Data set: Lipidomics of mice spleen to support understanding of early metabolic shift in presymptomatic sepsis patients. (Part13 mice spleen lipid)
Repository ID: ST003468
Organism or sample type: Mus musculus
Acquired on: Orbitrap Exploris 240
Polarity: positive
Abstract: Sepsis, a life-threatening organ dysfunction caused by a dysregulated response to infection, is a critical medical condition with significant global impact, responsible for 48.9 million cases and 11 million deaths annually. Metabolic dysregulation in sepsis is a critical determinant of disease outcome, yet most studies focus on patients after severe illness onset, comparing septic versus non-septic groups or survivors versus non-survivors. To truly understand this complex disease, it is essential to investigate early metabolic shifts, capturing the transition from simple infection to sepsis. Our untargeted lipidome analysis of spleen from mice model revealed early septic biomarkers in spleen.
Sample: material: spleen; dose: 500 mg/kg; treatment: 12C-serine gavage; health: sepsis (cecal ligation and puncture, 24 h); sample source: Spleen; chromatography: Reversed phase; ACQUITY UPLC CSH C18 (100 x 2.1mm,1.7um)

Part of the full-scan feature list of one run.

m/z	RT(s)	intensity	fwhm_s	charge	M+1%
828.791	982	3.4e6	4	-	-
822.755	983	2.3e7	4	1	57
878.816	983	7.8e6	4	1	59
827.710	983	4.9e6	4	1	54
864.802	983	3.2e6	4	1	63
848.770	984	7.1e7	5	1	62
904.832	984	2.2e7	5	1	58
853.726	984	1.2e7	5	1	58
890.817	984	8.7e6	5	1	59
869.700	984	4.9e6	5	1	51
874.786	985	1.1e8	4	1	61
202.078	985	4.3e6	5	1	13
900.801	986	5.2e7	4	1	62
930.848	986	3.2e7	5	1	64
879.741	986	1.6e7	5	1	62
956.864	986	1.2e7	5	1	74
916.833	986	1.2e7	5	1	66
895.715	986	6.7e6	5	1	62
928.832	986	5.8e6	4	1	65
942.849	986	5.5e6	5	1	66
905.757	986	7.7e6	5	1	66
921.731	986	3.5e6	5	1	69
850.786	1000	2.1e7	3	1	58
906.848	1000	9.6e6	4	1	63
855.741	1000	6.6e6	5	1	55
892.833	1000	3.5e6	4	1	64
876.801	1001	2.8e7	4	1	63
902.817	1001	1.4e7	5	1	62
932.864	1001	1.3e7	4	1	61
881.757	1001	8.6e6	5	1	61
958.880	1001	5.2e6	5	1	70
918.849	1001	4.8e6	4	1	62
897.731	1001	4.0e6	5	1	57
907.773	1002	4.0e6	5	1	61
1333.322	1012	9.2e6	4	1	93
369.352	1012	6.7e6	4	1	30
1338.277	1012	4.2e6	4	1	97
